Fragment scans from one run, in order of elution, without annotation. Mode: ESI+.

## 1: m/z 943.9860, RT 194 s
198.0751 [86]
277.0748 [84]
415.1958 [98]
461.2437 [94]
530.2636 [110]
590.7127 [94]
677.9620 [112]
698.5854 [88]
759.1036 [129]
943.9883 [999]

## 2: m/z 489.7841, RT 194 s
173.1275 [519]
174.9986 [213]
226.1228 [483]
229.1523 [999]
326.2076 [873]
327.2219 [387]
340.1572 [805]
341.1707 [401]
356.1962 [208]
453.2458 [410]

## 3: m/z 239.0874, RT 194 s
153.1221 [84]
201.9364 [71]
208.0346 [42]
239.0884 [999]

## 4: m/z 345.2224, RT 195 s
110.0713 [274]
115.0863 [67]
178.1351 [91]
193.1374 [65]
223.1551 [128]
229.1538 [999]
230.1624 [96]
251.1489 [460]
252.1608 [88]
321.8910 [79]

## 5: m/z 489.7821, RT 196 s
173.1266 [203]
183.0911 [91]
201.1191 [255]
229.1521 [425]
326.2094 [999]
327.2063 [221]
340.1725 [151]
362.1522 [82]
425.2445 [85]
453.2406 [124]

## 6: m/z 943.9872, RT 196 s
217.0786 [67]
226.1149 [74]
230.1156 [113]
297.2330 [81]
321.9304 [99]
511.1090 [77]
552.2745 [72]
575.2797 [85]
591.2551 [67]
943.9966 [999]

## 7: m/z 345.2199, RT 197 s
183.1409 [70]
192.0388 [61]
223.1561 [155]
224.1517 [88]
229.1526 [999]
230.1523 [132]
251.1502 [647]
291.2211 [66]
319.2186 [71]
331.1749 [57]

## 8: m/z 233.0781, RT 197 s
216.0864 [108]
233.0777 [999]

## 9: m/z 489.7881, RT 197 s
177.1021 [209]
183.0880 [139]
201.1221 [335]
226.1131 [232]
229.1532 [228]
326.2026 [999]
340.1613 [191]
391.2058 [132]
406.1897 [150]
425.2077 [127]

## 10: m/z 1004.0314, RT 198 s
253.1340 [155]
416.8398 [152]
485.1205 [182]
509.8844 [138]
549.3006 [135]
556.7750 [159]
656.3618 [138]
803.3544 [142]
943.9926 [999]
945.0430 [179]

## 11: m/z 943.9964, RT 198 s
220.1276 [110]
251.1235 [127]
252.1294 [104]
268.1717 [114]
324.2567 [117]
334.1409 [200]
397.2351 [139]
447.2241 [106]
616.2351 [117]
944.0026 [999]

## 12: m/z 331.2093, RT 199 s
96.0818 [180]
239.0168 [123]
247.2421 [136]
309.0448 [136]
329.2101 [128]
329.2392 [46]
331.2062 [999]

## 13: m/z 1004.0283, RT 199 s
337.2331 [175]
510.2334 [347]
570.9673 [160]
572.6718 [206]
597.2929 [157]
622.0325 [160]
690.6855 [163]
732.8080 [160]
943.9959 [999]
945.0033 [452]

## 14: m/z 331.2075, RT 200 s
97.0646 [134]
102.0511 [149]
216.1299 [120]
238.0719 [202]
263.0719 [140]
274.1484 [166]
327.0410 [146]
329.1932 [231]
331.2085 [999]

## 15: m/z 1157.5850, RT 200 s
235.1113 [243]
238.1167 [431]
332.1650 [243]
339.1743 [307]
596.3001 [230]
647.3032 [324]
700.3538 [295]
718.3397 [457]
719.3303 [303]
1157.5874 [999]

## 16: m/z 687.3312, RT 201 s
212.1001 [123]
217.0820 [181]
229.1529 [999]
230.1582 [125]
288.1181 [155]
309.1445 [147]
440.2483 [438]
441.2509 [102]
534.2180 [129]
619.2718 [108]

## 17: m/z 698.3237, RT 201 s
189.0851 [513]
217.0808 [616]
229.1494 [999]
230.1600 [268]
252.0963 [198]
288.1165 [445]
440.2404 [254]
462.2218 [251]
555.2637 [268]
575.3173 [262]

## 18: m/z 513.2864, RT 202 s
124.0894 [217]
171.1507 [160]
172.1507 [196]
185.0789 [175]
199.1300 [160]
199.1464 [229]
245.0279 [205]
245.1062 [999]
342.1772 [232]
343.1800 [150]

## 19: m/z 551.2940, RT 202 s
136.0690 [177]
197.1198 [157]
213.0952 [214]
230.1116 [999]
231.1154 [167]
235.1488 [185]
245.1269 [171]
263.1354 [205]
337.2248 [175]
497.2681 [199]

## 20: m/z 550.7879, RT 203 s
84.0477 [150]
115.9587 [158]
133.9695 [170]
183.1551 [248]
230.0196 [183]
230.1121 [999]
231.1232 [228]
263.1331 [173]
314.1723 [198]
337.2280 [235]

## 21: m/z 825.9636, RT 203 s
245.8875 [193]
260.0265 [158]
261.1169 [178]
261.8841 [132]
278.9620 [170]
466.0460 [145]
467.9155 [135]
622.1806 [142]
784.4612 [135]
825.9659 [999]

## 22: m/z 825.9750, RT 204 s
198.1200 [576]
246.9205 [552]
247.8910 [681]
265.8935 [764]
325.1822 [705]
333.9037 [611]
467.9316 [611]
484.2475 [811]
693.9153 [999]
699.3492 [564]

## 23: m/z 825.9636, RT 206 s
257.8917 [219]
266.8927 [186]
340.8944 [163]
342.9239 [163]
470.8525 [173]
583.9899 [222]
659.0353 [186]
693.9447 [186]
729.8798 [179]
825.9734 [999]

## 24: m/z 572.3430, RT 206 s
130.0452 [84]
169.1303 [142]
195.1066 [94]
197.1258 [240]
246.1181 [126]
279.1682 [112]
376.2263 [134]
473.2744 [257]
474.2842 [251]
572.3516 [999]

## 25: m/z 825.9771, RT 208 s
227.1192 [153]
266.1159 [161]
355.8910 [181]
368.1516 [195]
382.1676 [173]
434.7553 [211]
562.9639 [164]
582.9193 [164]
705.3866 [175]
825.9702 [999]

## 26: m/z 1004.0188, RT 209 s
383.9274 [102]
391.2397 [113]
452.1836 [96]
548.9392 [91]
629.5570 [118]
656.9003 [102]
727.5860 [124]
808.9072 [155]
943.9883 [999]
944.9912 [181]

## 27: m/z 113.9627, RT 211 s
90.9507 [999]
113.9631 [262]

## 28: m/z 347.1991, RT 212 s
171.1479 [999]
172.1548 [324]
199.1420 [885]
206.0126 [151]
217.0952 [139]
221.1263 [123]
236.1116 [118]
237.1151 [155]
277.0901 [114]
336.1066 [114]

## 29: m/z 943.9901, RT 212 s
187.1394 [93]
217.0757 [120]
226.1113 [91]
296.1905 [93]
397.1618 [84]
461.1709 [82]
602.1573 [93]
647.4102 [91]
941.4633 [93]
943.9956 [999]

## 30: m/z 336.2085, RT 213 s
86.0964 [422]
120.0788 [999]
126.0517 [201]
132.0996 [921]
171.1463 [565]
195.1114 [355]
199.1418 [328]
217.1320 [203]
279.1699 [177]
296.1958 [195]

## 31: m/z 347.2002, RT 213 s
86.0984 [140]
126.0569 [133]
171.1458 [999]
172.1524 [322]
173.1550 [124]
199.1405 [528]
245.1266 [154]
279.1719 [127]
285.1406 [98]
334.1693 [122]

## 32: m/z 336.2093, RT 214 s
86.0751 [197]
120.0804 [915]
132.1003 [220]
171.1495 [999]
195.1101 [251]
199.1396 [416]
200.1443 [293]
201.1540 [162]
217.1295 [261]
245.1254 [199]

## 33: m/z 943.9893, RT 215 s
140.0669 [165]
215.1281 [115]
299.1260 [147]
398.9739 [147]
543.1420 [135]
545.9672 [149]
611.3267 [115]
785.8600 [113]
941.5015 [163]
943.9927 [999]

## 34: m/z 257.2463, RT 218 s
123.1211 [227]
125.1201 [187]
229.0394 [156]
239.0860 [54]
239.2158 [504]
255.1583 [120]
255.2283 [232]
257.2433 [999]

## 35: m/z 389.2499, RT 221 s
103.0552 [109]
149.0212 [144]
229.9161 [66]
282.8500 [109]
288.0406 [84]
389.2488 [999]

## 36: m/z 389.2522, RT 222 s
167.0379 [999]
366.8592 [341]

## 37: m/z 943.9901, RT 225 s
300.8762 [59]
340.1562 [55]
357.2017 [85]
579.3743 [51]
592.3437 [65]
620.3012 [48]
655.3061 [104]
688.0737 [51]
745.3239 [80]
943.9913 [999]

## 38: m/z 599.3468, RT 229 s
132.1038 [99]
197.1271 [103]
230.1083 [77]
245.1266 [115]
279.1673 [76]
331.1558 [74]
342.1786 [52]
473.2741 [999]
474.2795 [280]
572.3525 [114]

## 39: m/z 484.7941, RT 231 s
86.0955 [260]
132.1015 [999]
197.1255 [117]
199.1048 [201]
279.1688 [174]
298.1776 [353]
345.7078 [168]
369.2447 [114]
397.2426 [256]
473.2724 [504]

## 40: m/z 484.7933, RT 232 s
132.1015 [999]
199.1372 [183]
296.2004 [295]
298.1731 [478]
300.1858 [169]
345.7333 [172]
346.2097 [166]
397.2423 [392]
473.2682 [865]
479.3053 [161]

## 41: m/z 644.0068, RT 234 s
93.0690 [190]
143.0689 [339]
217.1300 [235]
279.1433 [149]
361.1661 [227]
373.1681 [136]
498.1138 [132]
572.3364 [95]
642.2985 [128]
644.0060 [999]

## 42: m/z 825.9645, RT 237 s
221.0791 [188]
229.9199 [181]
256.9648 [275]
257.0988 [168]
337.9039 [191]
453.2431 [184]
471.9126 [178]
538.9335 [178]
693.9474 [295]
825.9653 [999]

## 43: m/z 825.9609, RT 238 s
169.0918 [146]
235.0678 [158]
258.9693 [144]
319.1947 [167]
373.9210 [122]
496.1005 [189]
531.9509 [125]
693.9391 [148]
718.3915 [137]
825.9530 [999]

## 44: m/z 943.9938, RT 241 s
246.1053 [130]
274.0890 [116]
335.1731 [128]
344.1749 [101]
393.0918 [87]
425.2450 [99]
514.3206 [101]
716.0358 [143]
886.7534 [94]
943.9933 [999]

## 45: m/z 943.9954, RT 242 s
238.9072 [89]
272.1313 [97]
280.0396 [100]
337.1476 [92]
473.2727 [100]
550.3055 [82]
583.6180 [80]
617.3373 [80]
657.2733 [80]
943.9899 [999]

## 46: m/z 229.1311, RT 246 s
214.1041 [249]
229.1306 [999]

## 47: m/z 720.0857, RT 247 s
173.1323 [196]
226.1174 [218]
296.1935 [214]
342.1817 [220]
376.2198 [292]
453.2451 [162]
473.2752 [999]
474.2861 [292]
653.3627 [548]
654.3648 [312]

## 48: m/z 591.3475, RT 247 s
141.0911 [192]
200.1371 [979]
201.1424 [151]
228.1334 [612]
229.1396 [338]
234.1345 [161]
278.1884 [999]
280.2021 [182]
433.0011 [225]
474.2480 [159]

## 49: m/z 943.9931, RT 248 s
265.1257 [80]
403.2127 [107]
495.2685 [82]
531.2382 [88]
575.7248 [101]
583.3464 [114]
588.0821 [110]
864.9260 [79]
940.9641 [103]
944.0021 [999]

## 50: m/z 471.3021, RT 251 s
102.0936 [322]
133.0840 [196]
170.1211 [148]
196.1092 [190]
313.1991 [177]
321.1544 [92]
337.2014 [106]
413.2726 [100]
414.2884 [95]
471.3080 [999]

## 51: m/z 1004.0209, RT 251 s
80.9442 [95]
392.1660 [117]
431.9021 [108]
535.7582 [110]
573.2673 [142]
584.2927 [98]
720.3762 [155]
943.9883 [999]
945.0016 [157]
945.0493 [131]

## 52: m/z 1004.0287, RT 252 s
141.0738 [124]
226.1240 [192]
371.1442 [118]
741.4658 [174]
911.9266 [121]
917.4500 [121]
943.9874 [999]
944.9930 [189]
945.9999 [136]
949.4493 [149]

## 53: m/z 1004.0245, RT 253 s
155.0657 [147]
230.1145 [141]
298.1041 [176]
367.1599 [203]
413.1252 [153]
559.3090 [159]
637.3730 [153]
943.9208 [150]
944.0008 [999]
944.9862 [371]

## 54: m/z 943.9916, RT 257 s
244.1264 [93]
298.8622 [114]
312.9030 [81]
342.1457 [110]
355.1665 [106]
380.8033 [97]
677.9789 [130]
901.9997 [126]
928.9788 [106]
943.9844 [999]

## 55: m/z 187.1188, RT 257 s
145.1013 [128]
145.9529 [107]
162.0096 [102]
163.1182 [224]
169.0946 [69]
181.1233 [238]
187.1176 [999]

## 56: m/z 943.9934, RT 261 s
155.0674 [77]
217.1011 [87]
221.9398 [78]
246.8649 [71]
288.8353 [69]
382.8900 [71]
803.4891 [103]
840.8042 [68]
877.3779 [68]
943.9926 [999]

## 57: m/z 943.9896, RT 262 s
257.1038 [100]
375.0591 [70]
393.1198 [46]
436.9698 [58]
520.3581 [75]
592.0723 [49]
616.8568 [52]
726.1219 [49]
806.4768 [67]
943.9860 [999]

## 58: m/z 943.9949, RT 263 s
253.0511 [62]
327.1006 [68]
424.9750 [62]
441.8564 [53]
467.7046 [68]
582.2996 [81]
677.9919 [93]
782.2065 [73]
821.2469 [59]
943.9838 [999]

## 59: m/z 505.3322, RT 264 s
132.9624 [125]
171.0929 [57]
212.9041 [75]
322.9541 [82]
368.9864 [59]
449.0056 [71]
458.0221 [97]
468.2406 [90]
503.2890 [59]
505.3343 [999]

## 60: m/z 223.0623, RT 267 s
83.0766 [82]
87.9516 [55]
95.0836 [68]
159.9668 [98]
160.9869 [54]
182.9516 [83]
200.9675 [97]
207.0328 [79]
209.0091 [52]
223.0625 [999]

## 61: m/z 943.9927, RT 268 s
205.0043 [60]
281.0782 [73]
302.9257 [52]
386.1714 [62]
451.9522 [55]
775.3042 [85]
781.5577 [57]
835.3311 [60]
841.0465 [68]
943.9910 [999]

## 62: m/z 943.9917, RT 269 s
164.9322 [90]
219.1388 [82]
431.1469 [66]
439.9097 [75]
483.0921 [118]
541.2451 [78]
667.1609 [51]
940.9759 [85]
941.4538 [70]
943.9958 [999]

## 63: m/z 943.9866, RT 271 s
174.0836 [130]
199.0696 [84]
360.1917 [88]
364.8200 [84]
379.1945 [86]
394.8649 [134]
438.8683 [100]
541.8654 [78]
821.1197 [84]
943.9958 [999]

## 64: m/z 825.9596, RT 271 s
196.8594 [181]
245.8864 [177]
254.9224 [184]
259.9085 [168]
266.0323 [151]
283.0208 [171]
469.9042 [164]
548.7041 [174]
823.0102 [191]
825.9647 [999]

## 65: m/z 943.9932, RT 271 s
187.0807 [92]
207.1352 [97]
247.0500 [84]
330.1680 [76]
431.7979 [48]
469.8546 [49]
648.2183 [53]
736.9650 [82]
775.0084 [49]
943.9872 [999]

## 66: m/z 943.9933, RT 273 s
361.2439 [84]
418.8638 [66]
480.4835 [128]
536.8577 [77]
541.2729 [69]
700.8538 [67]
772.9958 [69]
867.0553 [75]
926.8018 [66]
943.9980 [999]

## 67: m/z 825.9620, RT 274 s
213.1099 [294]
245.8973 [282]
250.8979 [184]
266.8853 [223]
322.1692 [196]
496.8540 [192]
583.9043 [196]
591.0377 [247]
622.0273 [200]
825.9687 [999]

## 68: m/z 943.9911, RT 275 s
475.2684 [49]
499.1619 [63]
557.0744 [49]
640.1463 [52]
647.7224 [35]
711.9238 [49]
722.7983 [27]
884.0021 [38]
929.2905 [32]
943.9880 [999]

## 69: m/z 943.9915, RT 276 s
206.1165 [70]
255.1959 [96]
289.1320 [66]
565.9749 [109]
619.0312 [63]
673.2052 [66]
704.9794 [68]
738.4463 [64]
863.1711 [73]
943.9915 [999]

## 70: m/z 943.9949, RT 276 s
129.0538 [95]
155.0639 [86]
167.0750 [113]
307.0327 [95]
460.8578 [83]
799.7448 [49]
857.0350 [51]
885.3038 [67]
934.0082 [74]
943.9965 [999]

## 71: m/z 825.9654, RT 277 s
181.0264 [166]
243.9049 [237]
248.9217 [186]
263.9064 [230]
284.8951 [190]
338.9149 [234]
412.9897 [180]
593.2313 [190]
693.9346 [217]
825.9564 [999]

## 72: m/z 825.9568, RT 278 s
245.8867 [999]
252.9196 [846]
272.9546 [530]
329.9292 [408]
337.8867 [734]
357.8654 [560]
390.8363 [500]
449.9329 [448]
582.9345 [683]
704.9836 [459]

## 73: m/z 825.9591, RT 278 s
102.0732 [666]
230.9240 [754]
333.9103 [999]
337.9030 [631]
495.9738 [982]
564.8223 [666]
599.4005 [719]
675.9555 [649]
693.7637 [876]
822.0421 [859]

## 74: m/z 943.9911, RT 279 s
152.0081 [68]
275.1511 [130]
551.9401 [98]
570.9504 [72]
572.0941 [90]
638.3104 [98]
769.2874 [72]
910.9761 [80]
940.9658 [128]
943.9963 [999]

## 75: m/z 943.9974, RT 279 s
245.8270 [25]
365.1498 [62]
547.2274 [69]
564.9337 [40]
645.0291 [47]
690.6605 [51]
882.9659 [42]
898.2028 [96]
943.9932 [999]

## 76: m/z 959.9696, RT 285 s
215.9663 [182]
362.9261 [186]
388.7808 [140]
630.8754 [163]
656.7284 [251]
701.2314 [148]
712.2339 [144]
957.9645 [194]
958.0196 [216]
959.9562 [999]

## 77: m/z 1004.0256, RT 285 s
183.1000 [75]
202.0834 [73]
213.0937 [128]
277.0916 [98]
468.7827 [121]
669.2775 [78]
826.4725 [75]
920.8054 [124]
943.9866 [999]
944.9939 [167]

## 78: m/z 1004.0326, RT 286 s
155.0693 [334]
184.0729 [283]
197.1691 [350]
243.1315 [201]
416.1980 [311]
483.2557 [205]
498.2838 [315]
582.0524 [181]
943.9673 [999]
945.0359 [346]

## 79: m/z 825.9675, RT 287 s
243.1286 [180]
263.8412 [227]
319.9379 [196]
355.9123 [176]
424.8284 [190]
469.9218 [274]
471.9169 [186]
473.1078 [180]
583.9495 [152]
825.9621 [999]

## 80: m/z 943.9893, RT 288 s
205.1019 [96]
227.1124 [121]
246.1022 [89]
269.1119 [57]
375.2221 [62]
484.3129 [130]
609.5815 [87]
822.9618 [53]
879.1297 [53]
943.9916 [999]

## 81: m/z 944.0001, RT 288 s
199.1021 [116]
245.0934 [56]
328.7816 [60]
331.0480 [87]
331.9420 [99]
565.6261 [77]
865.9684 [77]
869.2768 [62]
903.8079 [58]
943.9935 [999]

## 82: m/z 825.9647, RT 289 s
241.9342 [97]
263.8871 [103]
266.8851 [116]
339.9406 [103]
360.8946 [110]
381.2501 [131]
449.9131 [97]
489.9184 [105]
693.9447 [105]
825.9738 [999]

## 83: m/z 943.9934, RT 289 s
143.0515 [94]
216.8624 [128]
320.7618 [61]
436.2904 [112]
447.0064 [77]
488.0935 [61]
545.2045 [104]
690.5520 [85]
730.1949 [53]
943.9938 [999]

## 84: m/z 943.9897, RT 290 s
80.9516 [156]
155.0572 [116]
243.0288 [94]
412.8959 [65]
528.9841 [54]
568.2826 [73]
653.2927 [87]
887.9720 [47]
902.4171 [67]
943.9907 [999]

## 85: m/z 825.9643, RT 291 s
183.8999 [169]
234.9861 [218]
247.8899 [197]
263.9122 [191]
329.0321 [157]
344.8257 [172]
358.8958 [218]
469.9160 [141]
559.9438 [160]
825.9683 [999]

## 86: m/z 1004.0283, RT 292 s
244.0990 [91]
422.0774 [103]
440.2737 [103]
765.4512 [103]
868.9601 [91]
943.9806 [999]
944.0663 [132]
944.8073 [91]
945.0079 [240]
966.5488 [86]

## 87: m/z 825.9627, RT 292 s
209.8979 [150]
239.0990 [169]
263.8988 [265]
273.8869 [187]
471.9114 [187]
513.0508 [175]
582.9344 [178]
646.9763 [135]
677.8843 [147]
825.9749 [999]

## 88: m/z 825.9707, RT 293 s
165.1577 [600]
229.9253 [628]
244.8862 [999]
319.9313 [685]
503.3596 [714]
524.3231 [628]
581.9316 [671]
646.8743 [913]
797.9840 [842]
805.0709 [600]

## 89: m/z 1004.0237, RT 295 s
227.0987 [209]
359.1481 [126]
389.0649 [129]
414.0356 [123]
472.9720 [168]
509.1549 [161]
943.9834 [999]
944.9415 [129]
944.9852 [299]
946.9636 [191]

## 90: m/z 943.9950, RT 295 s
163.0493 [95]
281.1820 [113]
327.2289 [80]
392.8138 [111]
439.3342 [161]
458.3897 [91]
570.6253 [93]
804.0618 [91]
901.9893 [148]
943.9862 [999]

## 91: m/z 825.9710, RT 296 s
198.9695 [165]
237.9630 [107]
238.9500 [180]
251.8503 [124]
355.8880 [129]
521.0183 [112]
560.8016 [129]
582.2416 [168]
763.8777 [126]
825.9614 [999]

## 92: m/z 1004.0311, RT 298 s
213.1052 [106]
249.8675 [91]
322.2092 [83]
363.2212 [79]
628.0834 [87]
677.9869 [93]
943.9231 [132]
944.0000 [999]
944.9977 [331]
999.0383 [83]

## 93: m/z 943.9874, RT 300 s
155.0698 [41]
301.0589 [48]
430.9135 [75]
439.1833 [86]
739.3503 [64]
879.1413 [71]
896.1866 [59]
901.9915 [67]
942.1313 [51]
943.9830 [999]

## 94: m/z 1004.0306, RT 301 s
155.0686 [115]
201.1210 [81]
302.8306 [69]
342.1114 [61]
509.8080 [84]
510.8491 [72]
943.9138 [201]
943.9943 [999]
944.9894 [228]
987.0418 [72]

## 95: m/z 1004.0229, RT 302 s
176.0421 [163]
231.0765 [202]
342.1305 [183]
353.2003 [241]
479.2902 [155]
700.0607 [187]
943.9867 [999]
944.9632 [307]
945.0182 [202]
946.9910 [233]

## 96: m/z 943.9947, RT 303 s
243.1123 [84]
342.0306 [51]
600.5460 [29]
609.9172 [50]
619.0569 [46]
903.0263 [61]
931.1516 [39]
941.4489 [62]
941.9257 [60]
943.9968 [999]

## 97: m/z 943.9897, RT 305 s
236.9347 [54]
244.9091 [56]
260.9759 [70]
329.2372 [48]
388.8289 [74]
519.1559 [107]
557.9493 [46]
700.8107 [40]
759.0739 [45]
943.9938 [999]

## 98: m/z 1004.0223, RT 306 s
155.0689 [141]
253.1605 [102]
271.1271 [133]
286.1357 [111]
644.3024 [100]
944.0035 [999]
944.9910 [322]
945.3763 [82]
946.0127 [119]
952.9006 [78]

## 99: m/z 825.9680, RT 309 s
245.8852 [157]
272.9304 [147]
277.9052 [185]
359.8947 [147]
372.0797 [192]
377.9051 [123]
450.8947 [144]
469.9246 [178]
823.0261 [140]
825.9634 [999]

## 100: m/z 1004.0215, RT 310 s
230.1532 [138]
248.1015 [145]
357.0906 [121]
435.2254 [121]
457.0102 [128]
677.9733 [138]
942.3433 [136]
943.9947 [999]
945.0013 [186]
960.2538 [110]

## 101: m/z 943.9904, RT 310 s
301.2100 [72]
467.2343 [67]
504.9048 [114]
507.7996 [84]
646.8558 [74]
717.1118 [82]
820.9629 [90]
911.0979 [67]
941.3409 [98]
943.9882 [999]

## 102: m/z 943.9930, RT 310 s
205.1083 [118]
323.2553 [94]
345.7743 [131]
424.0206 [72]
482.8581 [83]
562.8711 [87]
602.9315 [72]
653.0347 [98]
741.0094 [155]
943.9847 [999]

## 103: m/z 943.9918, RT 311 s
310.9483 [482]
344.9909 [856]
364.9585 [963]
565.8450 [624]
568.7952 [999]
681.1147 [785]
798.5287 [588]
856.8891 [678]
882.0787 [624]
921.9595 [607]

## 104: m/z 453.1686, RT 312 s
281.1809 [240]
307.8531 [999]
439.1206 [684]
451.2405 [980]
451.2933 [203]

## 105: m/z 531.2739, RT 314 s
111.0447 [148]
119.0839 [999]
120.0866 [201]
133.0392 [106]
156.0878 [94]
217.1115 [93]
243.1019 [128]
263.1237 [322]
277.0864 [96]
531.2712 [347]

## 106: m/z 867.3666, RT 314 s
437.1932 [46]
453.1647 [999]
454.1649 [292]
455.1616 [107]

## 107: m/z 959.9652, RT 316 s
166.9640 [716]
173.2025 [283]
302.1759 [999]
384.9744 [622]
415.0987 [547]
437.1880 [660]
483.4484 [283]
540.0651 [905]
723.0622 [603]
958.0093 [603]

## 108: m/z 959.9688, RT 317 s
277.9618 [144]
321.9265 [135]
393.3082 [122]
616.7715 [116]
673.4011 [114]
713.9338 [114]
733.2952 [111]
934.9955 [162]
957.9572 [108]
959.9668 [999]

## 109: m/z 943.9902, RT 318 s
322.8660 [106]
434.7119 [70]
459.7276 [80]
502.7704 [95]
510.9110 [76]
813.3992 [61]
879.0470 [64]
901.9249 [70]
907.7725 [74]
943.9866 [999]

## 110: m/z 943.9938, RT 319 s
169.0789 [153]
239.0928 [183]
279.9712 [240]
411.1216 [149]
499.0737 [130]
581.9819 [156]
750.0070 [160]
807.4073 [214]
884.1098 [114]
943.9839 [999]

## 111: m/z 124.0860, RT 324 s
123.1162 [225]
124.0360 [439]
124.0600 [446]
124.0874 [999]

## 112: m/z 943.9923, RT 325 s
297.2534 [113]
329.1736 [91]
347.1893 [80]
378.2272 [88]
401.2010 [188]
439.1153 [119]
464.2007 [88]
665.0096 [124]
831.1196 [80]
943.9925 [999]

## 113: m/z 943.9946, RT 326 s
111.0449 [89]
368.9586 [45]
419.1133 [58]
585.0062 [63]
661.2475 [54]
851.5256 [69]
853.9382 [105]
923.0107 [51]
942.4206 [48]
944.0002 [999]

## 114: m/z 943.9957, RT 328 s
237.9678 [125]
345.1248 [79]
359.1348 [115]
376.0753 [101]
518.7023 [72]
547.0101 [74]
839.8350 [120]
898.9697 [96]
905.0956 [103]
943.9828 [999]

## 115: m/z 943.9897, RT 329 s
366.9959 [68]
520.4728 [128]
822.9529 [75]
835.8969 [57]
859.9034 [37]
885.0026 [44]
943.9927 [999]

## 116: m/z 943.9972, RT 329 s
193.0057 [26]
314.1752 [49]
457.3222 [81]
553.3307 [69]
558.0266 [59]
636.9431 [75]
739.4221 [40]
868.4182 [43]
902.0308 [58]
943.9935 [999]

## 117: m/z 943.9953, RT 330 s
149.9535 [171]
313.3615 [32]
338.7928 [63]
365.2076 [86]
375.1153 [74]
538.7427 [67]
548.8020 [91]
630.6826 [91]
884.8644 [72]
943.9960 [999]

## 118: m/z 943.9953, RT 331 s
299.2666 [68]
359.1617 [67]
384.9929 [106]
438.8747 [80]
652.3218 [59]
670.0190 [70]
718.4614 [46]
907.0510 [72]
925.9717 [49]
943.9969 [999]

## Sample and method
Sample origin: Staphylococcus aureus
MS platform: maXis
Preparation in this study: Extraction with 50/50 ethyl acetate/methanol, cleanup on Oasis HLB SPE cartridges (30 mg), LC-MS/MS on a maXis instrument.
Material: bacterial isolate extract
Extract: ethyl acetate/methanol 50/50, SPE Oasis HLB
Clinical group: atopic dermatitis
Project: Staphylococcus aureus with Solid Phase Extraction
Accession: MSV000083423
